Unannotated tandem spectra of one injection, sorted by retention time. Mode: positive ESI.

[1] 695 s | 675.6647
360.3507 / 16; 640.6254 / 100; 675.6617 / 8

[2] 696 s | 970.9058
369.3473 / 3; 601.5186 / 6; 649.5736 / 2; 671.5792 / 3; 671.6318 / 23; 673.6470 / 24; 673.6824 / 2; 697.6427 / 3; 885.7897 / 2; 953.8467 / 3; 953.8643 / 2; 953.8940 / 9; 967.8666 / 3; 970.8915 / 100

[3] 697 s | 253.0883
59.0631 / 43; 114.9522 / 2; 116.9683 / 65; 134.9790 / 6; 195.0358 / 100; 253.0896 / 11

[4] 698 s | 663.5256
413.2707 / 1; 439.2002 / 1; 469.3159 / 1; 495.2639 / 10; 526.2285 / 1; 551.3188 / 10; 603.2501 / 1; 607.3713 / 3; 607.3903 / 3; 663.5300 / 100

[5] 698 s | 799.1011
217.0180 / 52; 393.0360 / 3; 411.0458 / 100; 587.0643 / 4; 605.0699 / 41; 799.0997 / 20

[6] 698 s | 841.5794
217.0178 / 48; 647.5524 / 100; 783.5568 / 3; 841.5831 / 75

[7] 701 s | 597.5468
217.0178 / 2; 259.0641 / 2; 267.2672 / 2; 313.2734 / 6; 341.3049 / 15; 345.0608 / 2; 403.2201 / 6; 459.3167 / 5; 539.3589 / 3; 579.5288 / 100

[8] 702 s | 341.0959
59.0659 / 1; 152.0622 / 2; 165.0696 / 2; 167.0857 / 2; 171.0540 / 3; 175.0119 / 1; 215.0270 / 2; 217.0198 / 1; 229.0357 / 4; 247.0560 / 3; 259.0638 / 33; 265.0538 / 1; 324.1395 / 1; 341.0992 / 100

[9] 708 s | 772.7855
97.1018 / 2; 111.1170 / 3; 125.1320 / 3; 184.0733 / 6; 279.2305 / 4; 298.2744 / 4; 475.5219 / 38; 492.5473 / 7; 503.4813 / 2; 571.6135 / 4; 599.6540 / 2; 643.6273 / 4; 755.7598 / 80; 772.7845 / 100

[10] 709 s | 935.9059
59.0620 / 3; 578.5133 / 2; 636.6217 / 6; 638.5909 / 3; 647.5500 / 3; 648.5635 / 2; 661.6191 / 2; 662.6394 / 6; 664.6288 / 3; 746.5282 / 2; 831.4991 / 3; 853.7153 / 6; 877.7042 / 5; 935.8961 / 100

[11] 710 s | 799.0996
217.0175 / 54; 393.0333 / 3; 411.0460 / 100; 587.0648 / 4; 605.0743 / 30; 799.1030 / 15

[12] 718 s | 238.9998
59.0517 / 3; 77.0403 / 3; 88.9375 / 3; 105.0340 / 14; 116.9685 / 31; 117.9726 / 8; 152.8891 / 3; 160.9858 / 3; 163.0751 / 28; 180.9785 / 5; 196.0388 / 11; 197.0411 / 24; 221.0877 / 3; 238.9993 / 100

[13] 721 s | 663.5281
327.0861 / 1; 439.2004 / 3; 495.2664 / 6; 551.3240 / 5; 607.3889 / 6; 661.3959 / 1; 663.5287 / 100

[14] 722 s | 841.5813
217.0176 / 58; 453.0923 / 2; 647.5561 / 100; 783.5711 / 5; 841.5831 / 93

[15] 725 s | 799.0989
217.0179 / 58; 393.0365 / 3; 411.0463 / 100; 587.0629 / 4; 605.0726 / 35; 799.1010 / 18

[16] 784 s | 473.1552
116.9681 / 14; 134.9783 / 3; 195.0357 / 82; 237.0831 / 100; 279.0945 / 15; 390.9699 / 2; 413.2682 / 3; 473.1573 / 25

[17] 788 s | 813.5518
128.9540 / 3; 184.0733 / 80; 185.0763 / 3; 217.0177 / 65; 619.5238 / 100; 628.5295 / 4; 647.5758 / 4; 648.5533 / 8; 649.5633 / 19; 751.5623 / 7; 753.5028 / 6; 753.5499 / 2; 795.6812 / 2; 811.0408 / 4

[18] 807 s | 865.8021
59.0629 / 9; 239.0022 / 2; 268.9992 / 1; 597.4719 / 2; 647.5592 / 5; 721.4772 / 3; 780.5462 / 19; 783.5640 / 7; 787.5848 / 3; 805.4706 / 2; 805.5909 / 16; 807.5658 / 7; 807.6320 / 2; 865.7897 / 100

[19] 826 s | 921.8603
59.0631 / 6; 647.5571 / 2; 685.4203 / 2; 836.6232 / 1; 836.6675 / 4; 861.5945 / 1; 861.6068 / 1; 904.7089 / 1; 921.8547 / 100

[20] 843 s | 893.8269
59.0629 / 7; 186.9956 / 2; 268.9955 / 3; 647.5601 / 3; 699.4897 / 6; 808.5741 / 11; 828.6649 / 6; 831.5294 / 3; 833.4703 / 3; 833.5300 / 3; 835.6406 / 4; 846.6844 / 2; 858.7156 / 4; 893.8213 / 100

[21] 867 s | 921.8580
59.0626 / 6; 647.5640 / 1; 648.5633 / 1; 685.4193 / 2; 685.4560 / 1; 836.6711 / 7; 861.5200 / 1; 861.5590 / 1; 861.5991 / 3; 861.9115 / 1; 921.8558 / 100

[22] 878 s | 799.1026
217.0179 / 57; 393.0354 / 3; 411.0460 / 100; 587.0612 / 4; 605.0731 / 32; 799.1010 / 20

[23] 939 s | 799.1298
217.0176 / 60; 393.0358 / 3; 411.0461 / 100; 587.0605 / 4; 605.0735 / 31

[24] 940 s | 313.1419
59.0624 / 8; 62.9826 / 5; 65.0412 / 5; 91.0555 / 100; 105.0303 / 18; 149.0230 / 100; 187.0342 / 8; 205.0859 / 24; 217.0203 / 5; 226.9854 / 18; 239.0722 / 4; 269.0339 / 19; 295.2039 / 8; 296.1994 / 7

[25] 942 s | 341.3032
59.0632 / 5; 91.0550 / 4; 146.0569 / 4; 152.0637 / 9; 165.0711 / 7; 171.0559 / 8; 215.0220 / 4; 229.0403 / 7; 247.0499 / 4; 251.0427 / 4; 259.0653 / 100; 280.9646 / 4; 314.0921 / 4; 341.3054 / 66

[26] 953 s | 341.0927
59.0633 / 3; 91.0558 / 4; 146.0590 / 3; 152.0606 / 9; 165.0719 / 4; 167.0836 / 3; 171.0561 / 10; 175.0169 / 3; 228.1007 / 5; 229.0391 / 7; 247.0571 / 4; 259.0642 / 100; 265.0648 / 4; 280.9737 / 9

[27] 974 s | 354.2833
59.0512 / 10; 103.0760 / 47; 119.0715 / 4; 163.1315 / 8; 175.1319 / 27; 186.9940 / 8; 232.9846 / 8; 233.9894 / 6; 268.9958 / 5; 292.9990 / 5; 294.0111 / 11; 337.2174 / 5; 337.2379 / 4; 354.2849 / 100

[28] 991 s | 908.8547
607.5632 / 100; 908.8607 / 96

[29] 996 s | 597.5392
59.0631 / 4; 195.0361 / 5; 217.0187 / 3; 239.0011 / 3; 313.2736 / 5; 341.3034 / 8; 361.2329 / 3; 459.3283 / 6; 537.2300 / 7; 579.5336 / 100; 597.5469 / 11

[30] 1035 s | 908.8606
607.5632 / 100; 908.8595 / 100

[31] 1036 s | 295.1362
116.9680 / 50; 134.9783 / 6; 195.0358 / 92; 237.0829 / 100; 295.1361 / 4

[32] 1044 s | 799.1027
217.0174 / 55; 393.0345 / 2; 411.0446 / 100; 587.0623 / 4; 605.0729 / 31; 799.1022 / 18

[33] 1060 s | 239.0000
59.0505 / 4; 80.9501 / 4; 105.0337 / 13; 116.9682 / 32; 117.9710 / 11; 134.9788 / 3; 152.8908 / 4; 160.9880 / 5; 163.0748 / 26; 180.9779 / 13; 195.0341 / 4; 196.0392 / 10; 197.0422 / 24; 238.9997 / 100

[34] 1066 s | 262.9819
82.9990 / 5; 101.0088 / 11; 101.9506 / 4; 104.9930 / 64; 143.0188 / 8; 143.0549 / 12; 161.0667 / 4; 162.0082 / 2; 180.9779 / 9; 203.0375 / 2; 203.0766 / 8; 203.1126 / 6; 220.9714 / 3; 262.9814 / 100

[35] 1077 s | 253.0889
59.0630 / 38; 88.9374 / 2; 114.9523 / 2; 116.9684 / 66; 134.9786 / 5; 152.9890 / 2; 195.0361 / 100; 253.0891 / 10

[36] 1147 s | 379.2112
149.0231 / 11; 154.9334 / 7; 172.9438 / 9; 196.9422 / 9; 214.9536 / 100; 216.9530 / 3; 232.9645 / 11; 256.9633 / 22; 257.0013 / 12; 258.9625 / 33; 274.9753 / 6; 275.0099 / 9; 276.9636 / 8; 319.0012 / 8

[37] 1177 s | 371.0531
59.0630 / 46; 116.9677 / 38; 129.0560 / 6; 148.8870 / 7; 195.0360 / 87; 232.9843 / 21; 250.9918 / 6; 268.2629 / 17; 268.9473 / 8; 293.0006 / 16; 311.0126 / 12; 329.0117 / 12; 353.0516 / 6; 371.0565 / 100

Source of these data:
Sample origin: Homo sapiens
Clinical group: healthy control
Material: fasted plasma
Method: positive mode QTOF
Data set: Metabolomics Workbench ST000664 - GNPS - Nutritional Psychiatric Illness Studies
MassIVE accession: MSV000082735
